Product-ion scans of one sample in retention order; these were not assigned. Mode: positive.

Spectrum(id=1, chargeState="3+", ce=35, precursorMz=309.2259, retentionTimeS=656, x=[707.3124, 471.1407, 365.7905, 257.8754, 256.8866, 233.1953, 173.4634, 173.4544, 156.7057, 117.0903], y=[31, 28, 24, 37, 24, 21, 100, 38, 22, 20])

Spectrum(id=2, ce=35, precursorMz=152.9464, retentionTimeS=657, x=[147.3801, 147.3718, 147.3617, 147.3532, 147.3432, 147.3348, 108.0438, 103.6586, 89.1034, 58.2240], y=[59, 83, 100, 90, 45, 51, 90, 44, 50, 45])

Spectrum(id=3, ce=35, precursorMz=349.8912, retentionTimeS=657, x=[264.3313, 234.1966, 90.9761], y=[53, 50, 100])

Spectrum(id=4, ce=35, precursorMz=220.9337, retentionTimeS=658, x=[219.1315, 175.0543, 135.9451, 91.0539, 90.9763, 78.9880], y=[19, 25, 19, 22, 100, 21])

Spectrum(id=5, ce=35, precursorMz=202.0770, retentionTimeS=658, x=[202.0769, 93.9341, 66.9106, 52.0630], y=[100, 3, 3, 3])

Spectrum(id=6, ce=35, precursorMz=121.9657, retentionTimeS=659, x=[93.0566, 90.4148, 83.5484, 76.1266, 70.7423, 67.2214, 57.0917, 52.7361], y=[100, 91, 80, 88, 88, 94, 95, 86])

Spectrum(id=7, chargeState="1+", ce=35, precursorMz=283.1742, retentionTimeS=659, x=[193.9891, 114.1021, 83.0210, 70.0647], y=[44, 58, 46, 100])

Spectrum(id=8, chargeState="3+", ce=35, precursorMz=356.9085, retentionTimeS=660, x=[827.0599, 671.8842, 542.8113, 501.5169, 296.2943, 288.9203, 220.9336, 211.1544, 173.4651, 173.4563], y=[44, 41, 42, 40, 63, 52, 100, 39, 73, 53])

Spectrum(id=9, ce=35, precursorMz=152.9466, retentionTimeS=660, x=[106.2262, 87.2532, 75.7330], y=[89, 97, 100])

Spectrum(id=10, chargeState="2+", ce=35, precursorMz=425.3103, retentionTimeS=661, x=[492.3213, 489.7035, 416.2851, 288.9204, 220.9334, 173.4630, 173.4550, 147.3620, 147.3544, 147.3441], y=[62, 62, 63, 90, 69, 100, 87, 77, 93, 78])

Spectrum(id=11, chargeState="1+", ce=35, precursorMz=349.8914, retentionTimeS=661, x=[201.4633, 173.4577, 145.1913, 110.8692, 101.2808, 90.9761, 90.6513, 69.7363, 60.6247, 60.3641], y=[19, 100, 17, 15, 16, 56, 16, 14, 15, 15])

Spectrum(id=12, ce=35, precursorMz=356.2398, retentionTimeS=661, x=[356.2401, 274.8026, 220.9337, 187.9395, 128.8984, 121.0562, 90.9761, 81.0927, 70.0647, 64.0967], y=[100, 20, 23, 18, 19, 20, 22, 18, 23, 19])

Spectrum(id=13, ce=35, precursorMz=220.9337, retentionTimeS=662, x=[207.1890, 173.0878, 100.9989, 92.9878, 90.9762, 90.0459, 89.1081, 87.9406, 76.0406, 54.9523], y=[23, 29, 21, 23, 100, 29, 22, 24, 25, 29])

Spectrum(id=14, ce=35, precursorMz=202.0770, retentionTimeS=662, x=[202.0769, 102.9362, 102.0910, 83.0035, 79.9107, 72.0547], y=[100, 3, 6, 3, 4, 3])

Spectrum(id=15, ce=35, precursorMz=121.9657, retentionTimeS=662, x=[93.0570, 65.9344], y=[100, 74])

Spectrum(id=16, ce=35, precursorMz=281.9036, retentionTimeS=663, x=[204.8164, 124.0373, 90.9763, 69.0256], y=[36, 46, 100, 40])

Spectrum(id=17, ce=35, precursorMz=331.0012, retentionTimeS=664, x=[221.1356, 212.8586, 173.4606, 102.1841, 101.6752, 98.9837, 90.5026, 73.7872, 71.2551, 59.3180], y=[14, 12, 77, 11, 12, 100, 12, 12, 11, 13])

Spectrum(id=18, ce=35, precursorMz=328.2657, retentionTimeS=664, x=[283.1745, 253.9583, 226.7667, 98.9837, 93.0360, 89.0592, 75.0257], y=[22, 16, 17, 100, 58, 43, 28])

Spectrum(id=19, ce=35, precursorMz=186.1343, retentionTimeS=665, x=[91.1166, 72.0571, 70.0647, 57.0696], y=[13, 14, 100, 33])

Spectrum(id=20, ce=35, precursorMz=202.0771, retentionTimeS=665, x=[202.0768, 173.4626, 157.5519, 130.4095, 109.0320, 88.2666, 80.7046, 76.3163, 70.8513, 70.3802], y=[100, 11, 3, 4, 3, 3, 3, 3, 3, 3])

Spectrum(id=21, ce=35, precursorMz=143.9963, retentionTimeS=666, x=[126.4000, 105.8326, 98.0957, 82.4428, 72.6880, 66.1276, 62.6363, 61.3329, 59.3126, 54.1008], y=[65, 69, 100, 62, 59, 65, 55, 61, 56, 63])

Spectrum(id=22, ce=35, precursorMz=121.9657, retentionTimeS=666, x=[114.0792, 94.0646, 93.0569, 75.8830, 69.9049, 56.9685], y=[53, 60, 100, 52, 47, 53])

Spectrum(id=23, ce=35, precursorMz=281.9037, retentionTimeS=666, x=[272.8036, 219.0096, 215.2519, 98.9265, 90.9762, 73.0279], y=[52, 54, 47, 48, 100, 46])

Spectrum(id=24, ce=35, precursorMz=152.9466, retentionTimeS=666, x=[129.5522, 127.7104, 123.9755, 108.7998, 98.4397, 58.6074, 50.4237], y=[93, 85, 92, 92, 100, 88, 83])

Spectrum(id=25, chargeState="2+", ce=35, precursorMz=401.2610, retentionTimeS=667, x=[791.8566, 639.3903, 601.1709, 318.3688, 202.8649, 173.4600, 143.9126, 128.1913, 125.8097, 89.0590], y=[41, 37, 44, 34, 31, 100, 30, 23, 28, 30])

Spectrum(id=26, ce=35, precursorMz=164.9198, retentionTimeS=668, x=[147.3843, 147.3739, 147.3650, 147.3564, 147.3466, 147.3382, 120.3687, 92.9753, 90.4882, 63.3720], y=[36, 50, 79, 100, 55, 59, 38, 34, 39, 40])

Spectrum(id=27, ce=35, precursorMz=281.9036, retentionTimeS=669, x=[253.0098, 184.0453, 136.8235, 90.9761], y=[62, 61, 62, 100])

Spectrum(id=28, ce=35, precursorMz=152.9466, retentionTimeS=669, x=[140.3843, 123.7850, 77.1243, 72.7427, 59.1789, 59.1703, 55.7690, 55.0681, 54.7962, 52.7857], y=[100, 79, 84, 94, 94, 95, 79, 80, 83, 90])

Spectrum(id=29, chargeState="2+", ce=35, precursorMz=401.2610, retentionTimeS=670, x=[743.4214, 702.6627, 429.5544, 401.2595, 364.9842, 357.3177, 226.1941, 187.0168, 173.4631, 140.0314], y=[18, 19, 23, 31, 16, 15, 14, 14, 100, 14])

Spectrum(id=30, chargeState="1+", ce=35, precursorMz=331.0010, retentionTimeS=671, x=[294.2712, 271.6473, 179.4036, 176.9878, 173.4600, 98.9835, 83.7464, 69.7341], y=[17, 15, 17, 20, 94, 100, 18, 17])

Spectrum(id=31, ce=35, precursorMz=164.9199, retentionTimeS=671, x=[158.6564, 144.1620, 82.1951, 69.2739, 61.4366, 60.6275, 50.3158], y=[75, 77, 86, 75, 78, 100, 72])

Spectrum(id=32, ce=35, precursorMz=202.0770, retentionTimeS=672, x=[202.0767, 177.9168, 120.9724, 102.0905, 63.0108], y=[100, 3, 3, 5, 3])

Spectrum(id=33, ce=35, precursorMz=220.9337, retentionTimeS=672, x=[195.1084, 145.1778, 90.9761, 85.1143, 60.9929, 58.0648], y=[22, 20, 100, 21, 20, 23])

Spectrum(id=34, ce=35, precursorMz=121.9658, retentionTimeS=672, x=[94.0644, 93.0565, 79.0536, 52.0511], y=[100, 64, 67, 60])

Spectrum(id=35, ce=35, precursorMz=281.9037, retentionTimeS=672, x=[250.0357, 191.9500, 190.2291, 161.1313, 134.0960, 130.1092, 90.9763, 85.0707], y=[45, 41, 47, 44, 53, 51, 100, 41])

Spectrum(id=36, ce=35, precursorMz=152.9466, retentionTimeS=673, x=[138.0568, 108.0436, 106.8470, 100.0478, 86.1006, 74.9989], y=[65, 100, 64, 69, 60, 57])

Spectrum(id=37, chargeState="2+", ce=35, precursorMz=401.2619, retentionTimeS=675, x=[421.8820, 257.7600, 201.7925, 194.2745, 173.4592, 147.3720, 147.3622, 147.3526, 147.3437, 133.0855], y=[51, 46, 46, 45, 100, 67, 94, 65, 80, 63])

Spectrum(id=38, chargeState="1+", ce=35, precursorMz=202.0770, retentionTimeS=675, x=[202.0768, 97.0771, 66.8993, 65.9806], y=[100, 3, 3, 3])

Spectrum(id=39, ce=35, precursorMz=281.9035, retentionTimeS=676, x=[232.0543, 197.8427, 118.0878, 90.9762, 76.0509], y=[66, 70, 79, 100, 72])

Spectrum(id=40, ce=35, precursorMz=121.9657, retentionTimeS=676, x=[113.4819, 102.7073, 89.3397, 74.9893, 70.3422], y=[77, 76, 95, 88, 100])

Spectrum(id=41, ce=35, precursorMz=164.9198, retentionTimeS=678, x=[123.0438, 119.3450, 112.5576, 112.0721, 107.2698, 77.6351, 77.2092, 58.3791, 54.3507, 53.1946], y=[91, 94, 87, 83, 100, 89, 83, 97, 90, 87])

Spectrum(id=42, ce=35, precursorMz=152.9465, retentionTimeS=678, x=[147.3783, 147.3701, 147.3612, 147.3521, 147.3430, 120.8518, 111.9069, 93.0693, 86.1680, 56.2301], y=[65, 92, 100, 60, 44, 46, 44, 49, 51, 43])

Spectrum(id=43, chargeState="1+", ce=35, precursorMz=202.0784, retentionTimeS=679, x=[202.0769, 106.9741, 87.9761, 71.8980, 60.8983], y=[100, 3, 4, 4, 3])

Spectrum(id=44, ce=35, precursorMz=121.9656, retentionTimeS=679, x=[95.0480, 93.0566, 67.0941], y=[79, 90, 100])

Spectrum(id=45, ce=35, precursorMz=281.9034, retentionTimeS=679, x=[237.1757, 228.9368, 205.9513, 184.0081, 182.1821, 165.9594, 102.9525, 90.9760, 67.9991], y=[65, 92, 68, 62, 65, 62, 64, 100, 71])

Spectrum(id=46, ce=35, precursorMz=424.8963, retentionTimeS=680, x=[337.9168, 288.9201, 220.9335, 131.1541, 90.9763, 89.0592, 87.8834], y=[47, 57, 68, 44, 100, 54, 46])

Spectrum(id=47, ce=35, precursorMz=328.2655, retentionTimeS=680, x=[117.0725, 98.9837, 93.0362, 89.0593, 75.0256, 64.0863], y=[48, 100, 91, 30, 58, 25])

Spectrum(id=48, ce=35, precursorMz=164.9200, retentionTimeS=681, x=[116.2500, 99.5372, 91.5293, 63.2051, 53.4212], y=[93, 100, 97, 93, 100])

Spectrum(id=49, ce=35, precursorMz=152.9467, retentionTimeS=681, x=[147.3718, 147.3630, 147.3539, 147.3441, 147.3369, 126.2912, 66.6576, 54.9371, 51.6448, 50.3476], y=[65, 100, 79, 55, 43, 45, 42, 43, 43, 42])

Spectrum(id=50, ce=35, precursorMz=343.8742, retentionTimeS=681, x=[327.2001, 133.0853, 103.8610, 89.0593], y=[32, 66, 21, 100])

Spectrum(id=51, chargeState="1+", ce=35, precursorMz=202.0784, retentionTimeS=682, x=[202.0769, 184.2343, 154.9489, 149.0295, 148.0278], y=[100, 4, 3, 3, 4])

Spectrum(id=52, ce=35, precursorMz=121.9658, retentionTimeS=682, x=[116.1574, 96.1316, 94.0646], y=[46, 44, 100])

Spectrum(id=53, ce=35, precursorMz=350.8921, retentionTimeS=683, x=[166.0159, 145.1374, 141.1702, 132.1133, 107.0576, 90.9763], y=[65, 58, 53, 59, 60, 100])

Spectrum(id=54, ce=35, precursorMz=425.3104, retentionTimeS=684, x=[313.0641, 288.9201, 275.3307, 244.2216, 220.9339, 158.9991, 123.9149, 90.9761], y=[39, 57, 35, 38, 53, 35, 36, 100])

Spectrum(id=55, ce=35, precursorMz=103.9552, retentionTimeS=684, x=[66.0565, 62.9287, 60.0804, 58.0648], y=[37, 65, 48, 100])

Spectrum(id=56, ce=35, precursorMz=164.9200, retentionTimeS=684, x=[128.0186, 62.9813, 62.0172, 56.9060], y=[94, 100, 94, 92])

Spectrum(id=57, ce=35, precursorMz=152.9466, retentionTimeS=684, x=[124.2426, 89.5478, 88.7702, 68.7812], y=[76, 85, 100, 76])

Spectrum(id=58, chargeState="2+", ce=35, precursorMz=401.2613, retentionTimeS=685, x=[414.5815, 394.3708, 236.6791, 200.9577, 173.4587, 152.0360, 147.3741, 147.3644, 147.3556, 147.3461], y=[44, 45, 37, 38, 67, 39, 52, 45, 100, 58])

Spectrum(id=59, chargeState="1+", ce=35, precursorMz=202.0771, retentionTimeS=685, x=[202.0770, 65.0185], y=[100, 3])

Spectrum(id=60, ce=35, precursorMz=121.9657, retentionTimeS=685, x=[103.1626, 94.0647, 92.7034, 79.4843, 79.1546, 66.6030, 63.1148, 63.1018, 52.1846], y=[56, 100, 57, 63, 58, 67, 57, 65, 56])

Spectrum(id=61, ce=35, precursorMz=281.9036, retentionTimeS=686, x=[205.7963, 173.0146, 160.8600, 154.0201, 134.9147, 127.0372, 114.0749, 95.0923, 90.9762], y=[37, 40, 39, 35, 33, 33, 35, 31, 100])

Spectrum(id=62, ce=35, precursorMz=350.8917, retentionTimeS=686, x=[301.2748, 282.9046, 223.2668, 68.0115], y=[80, 100, 99, 85])

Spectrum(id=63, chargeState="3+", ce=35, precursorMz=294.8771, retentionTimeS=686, x=[852.0842, 842.7377, 501.8766, 307.7344, 277.2159, 173.4635, 173.4565, 147.3636, 147.3541, 147.3363], y=[64, 51, 55, 53, 70, 69, 71, 88, 100, 50])

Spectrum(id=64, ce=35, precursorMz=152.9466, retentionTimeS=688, x=[146.5241, 101.1692, 56.0072, 54.0640], y=[100, 99, 96, 91])

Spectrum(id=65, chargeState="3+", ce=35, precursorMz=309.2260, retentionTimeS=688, x=[698.8810, 573.4886, 565.3028, 422.8457, 403.9202, 173.4638, 173.4564, 147.3728, 147.3636, 147.3543], y=[65, 66, 77, 60, 60, 100, 66, 97, 85, 90])

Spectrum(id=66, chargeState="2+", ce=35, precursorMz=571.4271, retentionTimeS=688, x=[763.5471, 348.7783, 212.7617, 206.1250, 194.0878, 179.4575, 178.4965, 173.4642, 142.1103, 134.2152], y=[38, 36, 32, 35, 33, 29, 26, 100, 24, 24])

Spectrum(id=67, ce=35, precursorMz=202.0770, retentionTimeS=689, x=[202.0768, 189.7865, 96.1237, 63.0141, 61.0717], y=[100, 4, 4, 3, 3])

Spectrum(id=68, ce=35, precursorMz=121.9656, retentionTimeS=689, x=[119.0762, 108.9449, 107.9192, 55.0336], y=[95, 89, 100, 93])

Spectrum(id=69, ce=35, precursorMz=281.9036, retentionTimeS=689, x=[229.0014, 226.7882, 178.0274, 176.0811, 155.1665, 128.1312, 128.1173, 90.9760, 87.1008], y=[45, 54, 56, 44, 49, 43, 46, 100, 45])

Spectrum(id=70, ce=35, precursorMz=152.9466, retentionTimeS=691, x=[130.0163, 121.9847, 108.0442, 89.9824, 71.8831], y=[100, 85, 99, 90, 91])

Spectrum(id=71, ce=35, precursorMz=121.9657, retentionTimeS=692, x=[98.9972, 94.0646, 93.0567, 50.0314], y=[72, 85, 100, 68])

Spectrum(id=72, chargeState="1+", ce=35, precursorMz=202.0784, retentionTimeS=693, x=[202.0770, 162.0764, 65.9363, 65.9339], y=[100, 3, 3, 3])

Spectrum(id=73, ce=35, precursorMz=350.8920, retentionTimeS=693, x=[224.9217, 219.9473, 115.1141, 112.1087, 110.8592, 98.1233], y=[81, 68, 73, 77, 100, 66])

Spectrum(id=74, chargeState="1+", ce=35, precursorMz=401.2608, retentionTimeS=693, x=[151.8777, 149.9636, 133.0851, 74.9509], y=[60, 58, 100, 66])

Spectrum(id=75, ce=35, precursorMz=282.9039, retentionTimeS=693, x=[164.1214, 133.0850, 114.9023, 104.1309, 89.0592], y=[32, 46, 26, 32, 100])

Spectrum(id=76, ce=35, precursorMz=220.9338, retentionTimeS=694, x=[173.4586, 160.7952, 136.2020, 121.3762, 117.0688, 93.9479, 90.9761, 89.3426, 88.6371, 87.5285], y=[59, 15, 15, 13, 16, 12, 100, 12, 14, 17])

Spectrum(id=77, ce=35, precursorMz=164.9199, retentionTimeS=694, x=[164.9198, 75.9848, 75.9823, 56.9041], y=[95, 100, 72, 74])

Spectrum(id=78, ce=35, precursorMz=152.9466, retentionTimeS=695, x=[143.4559, 137.7786, 108.0438, 90.2123, 74.9647, 74.9032, 65.5202], y=[73, 75, 100, 71, 81, 65, 81])

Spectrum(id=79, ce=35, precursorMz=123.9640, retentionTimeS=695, x=[96.0441], y=[100])

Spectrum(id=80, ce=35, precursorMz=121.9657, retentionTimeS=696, x=[93.0568, 80.0490, 51.0465], y=[100, 89, 82])

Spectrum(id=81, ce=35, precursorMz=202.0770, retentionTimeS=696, x=[202.0768, 125.1451, 91.0815, 75.0177, 56.9613, 52.0777], y=[100, 3, 3, 3, 3, 3])

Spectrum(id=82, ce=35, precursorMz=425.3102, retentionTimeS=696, x=[316.5859, 276.4724, 220.9338, 173.4662, 173.4563, 90.9761, 75.9505, 72.6855], y=[19, 18, 34, 54, 100, 47, 21, 22])

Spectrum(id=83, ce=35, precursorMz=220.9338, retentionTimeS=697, x=[218.1843, 114.1147, 90.9762, 88.0711, 56.0212], y=[22, 21, 100, 21, 29])

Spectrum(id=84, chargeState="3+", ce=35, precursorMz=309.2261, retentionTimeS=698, x=[805.4466, 741.7690, 562.4774, 321.4742, 255.9460, 220.0316, 174.1431, 173.4570, 160.1325, 147.3556], y=[55, 52, 54, 56, 58, 52, 44, 100, 49, 45])

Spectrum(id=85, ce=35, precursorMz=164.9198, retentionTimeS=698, x=[164.9197, 147.8122, 72.9411, 63.0883], y=[100, 58, 68, 55])

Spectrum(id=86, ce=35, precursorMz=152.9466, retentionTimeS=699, x=[147.3766, 147.3672, 147.3568, 147.3477, 134.1349, 110.6196, 105.0939, 85.5860, 84.1300, 74.5944], y=[59, 100, 92, 85, 49, 49, 45, 45, 46, 50])

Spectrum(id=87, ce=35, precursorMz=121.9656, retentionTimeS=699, x=[94.0646, 93.0570, 80.0491], y=[100, 68, 79])

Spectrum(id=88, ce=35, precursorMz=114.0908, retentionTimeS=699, x=[114.0908, 104.0398, 59.9605], y=[100, 26, 23])

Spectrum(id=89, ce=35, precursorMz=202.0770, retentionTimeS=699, x=[202.0769, 182.1844, 169.7941, 161.9224, 157.8946, 85.8977], y=[100, 4, 4, 4, 4, 4])

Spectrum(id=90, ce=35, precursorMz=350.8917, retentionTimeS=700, x=[102.9468, 99.1223, 91.1036, 90.9762], y=[62, 65, 62, 100])

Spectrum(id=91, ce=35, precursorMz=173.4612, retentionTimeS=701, x=[163.0054, 126.8494, 119.0688, 111.8556, 75.8996], y=[100, 93, 93, 83, 92])

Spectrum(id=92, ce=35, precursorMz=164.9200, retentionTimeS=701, x=[157.4460, 138.4814, 133.3245, 99.0027, 93.5255, 89.8013, 53.0193, 50.3985, 50.1323], y=[93, 100, 84, 82, 78, 83, 99, 81, 79])

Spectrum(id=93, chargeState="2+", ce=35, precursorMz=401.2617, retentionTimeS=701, x=[200.3525, 173.4616, 171.0062, 147.3778, 147.3682, 147.3580, 147.3486, 147.3383, 139.5113, 126.1231], y=[43, 100, 44, 45, 67, 86, 44, 49, 38, 40])

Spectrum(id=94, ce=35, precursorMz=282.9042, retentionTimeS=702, x=[205.5813, 173.4635, 173.4547, 133.0857, 106.1930, 98.5180, 95.7801, 89.0594, 71.4107, 59.7541], y=[22, 100, 40, 29, 24, 22, 26, 50, 22, 25])

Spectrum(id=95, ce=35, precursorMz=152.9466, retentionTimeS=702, x=[130.0162, 121.1575, 108.0440, 94.9485], y=[93, 72, 74, 100])

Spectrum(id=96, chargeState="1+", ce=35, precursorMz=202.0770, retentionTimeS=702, x=[202.0768, 78.1077, 72.0689, 61.0264, 56.0651], y=[100, 3, 3, 3, 3])

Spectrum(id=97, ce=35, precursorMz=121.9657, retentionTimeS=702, x=[93.0567, 84.0817, 83.0382, 80.0492], y=[100, 73, 65, 88])

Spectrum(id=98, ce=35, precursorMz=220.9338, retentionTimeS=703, x=[135.9896, 131.9437, 129.0441, 126.1064, 90.9762, 65.9081], y=[20, 15, 16, 17, 100, 16])

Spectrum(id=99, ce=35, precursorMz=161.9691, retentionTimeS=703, x=[156.2020, 84.9502, 83.0860, 60.9012], y=[83, 100, 84, 83])

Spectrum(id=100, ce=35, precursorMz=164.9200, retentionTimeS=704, x=[105.0638, 82.0894, 71.8872, 51.9630], y=[100, 88, 83, 92])

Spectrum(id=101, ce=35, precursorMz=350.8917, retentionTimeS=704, x=[187.1678, 173.4626, 140.2556, 101.7325, 91.9185, 73.5167, 61.8275], y=[17, 100, 17, 15, 15, 15, 15])

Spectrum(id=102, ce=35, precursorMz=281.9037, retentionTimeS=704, x=[257.0365, 219.0506, 170.0838, 161.1402, 141.8906, 90.9761, 87.9198, 84.0320, 65.0234, 64.9749], y=[68, 60, 61, 60, 55, 100, 62, 64, 59, 56])

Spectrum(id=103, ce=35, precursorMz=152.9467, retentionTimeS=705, x=[107.0003, 91.9382, 89.0504, 82.9296], y=[95, 88, 83, 100])

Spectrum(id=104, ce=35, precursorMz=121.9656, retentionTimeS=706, x=[94.0645, 93.0568, 92.4019, 84.1341, 67.5943, 58.6362, 55.2347], y=[70, 100, 40, 42, 38, 40, 44])

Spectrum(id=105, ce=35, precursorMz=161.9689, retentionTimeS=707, x=[147.3792, 147.3714, 147.3615, 147.3518, 102.5917, 97.8325, 89.2639, 85.8089, 80.7132, 79.3883], y=[44, 78, 91, 100, 44, 44, 44, 41, 41, 45])

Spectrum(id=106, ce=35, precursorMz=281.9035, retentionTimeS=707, x=[228.1033, 221.1005, 142.8938, 90.9763, 79.0493], y=[48, 48, 53, 100, 49])

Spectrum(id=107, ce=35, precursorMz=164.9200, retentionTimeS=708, x=[164.9196, 87.9911, 86.9562], y=[100, 69, 79])

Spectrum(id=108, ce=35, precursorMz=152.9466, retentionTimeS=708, x=[135.5367, 111.7256, 107.0004, 101.7749, 98.1493, 83.2981, 71.3511, 59.7564], y=[77, 87, 100, 81, 80, 72, 82, 75])

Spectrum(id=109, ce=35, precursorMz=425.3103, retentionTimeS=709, x=[274.0555, 268.7245, 220.9336, 90.9762], y=[38, 43, 58, 100])

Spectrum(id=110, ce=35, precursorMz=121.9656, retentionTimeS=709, x=[94.0645, 93.0568, 80.0492], y=[75, 100, 50])

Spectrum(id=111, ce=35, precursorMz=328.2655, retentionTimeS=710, x=[293.2068, 267.1530, 147.0493, 117.0723, 98.9836, 93.0361, 91.0078, 89.0591, 75.0257], y=[16, 15, 16, 26, 100, 49, 18, 31, 35])

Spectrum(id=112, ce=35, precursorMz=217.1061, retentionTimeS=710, x=[217.1040, 213.0612, 160.1049, 155.0692, 116.0230, 111.0436, 82.9345, 80.9473], y=[100, 44, 41, 98, 38, 63, 42, 96])

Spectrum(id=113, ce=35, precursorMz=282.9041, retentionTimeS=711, x=[228.2950, 173.4657, 173.4567, 171.7200, 123.2481, 111.3522, 102.3850, 89.0592, 61.4736, 60.5587], y=[34, 42, 100, 24, 24, 28, 23, 65, 27, 25])

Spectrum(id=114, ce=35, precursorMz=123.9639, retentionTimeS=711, x=[118.0251, 112.0386], y=[52, 100])

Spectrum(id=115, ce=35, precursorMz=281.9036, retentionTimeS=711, x=[167.0923, 139.0216, 90.9762, 74.9436], y=[49, 52, 100, 42])

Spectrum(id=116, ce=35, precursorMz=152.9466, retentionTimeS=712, x=[145.0941, 76.0206, 50.9541], y=[92, 97, 100])

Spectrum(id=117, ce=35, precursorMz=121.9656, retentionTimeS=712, x=[102.0555, 94.0643, 93.0567, 93.0248, 89.1254, 88.8860, 62.9286, 54.0381], y=[56, 85, 67, 67, 67, 59, 100, 61])

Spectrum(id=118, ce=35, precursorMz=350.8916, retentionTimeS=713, x=[296.9596, 249.0616, 126.0568, 90.9761, 70.0496], y=[35, 31, 30, 100, 30])

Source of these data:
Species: Homo sapiens
MS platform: Obitrap ID-X Tribrid
Study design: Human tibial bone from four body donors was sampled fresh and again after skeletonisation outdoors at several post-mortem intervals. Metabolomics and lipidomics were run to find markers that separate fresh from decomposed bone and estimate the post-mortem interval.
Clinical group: deceased body donor
Method: HILIC, positive ESI, metabolomics
Material: tibial bone
Decomposition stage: Fresh
Time: 2-10 days (fresh, pre-placement)
Project: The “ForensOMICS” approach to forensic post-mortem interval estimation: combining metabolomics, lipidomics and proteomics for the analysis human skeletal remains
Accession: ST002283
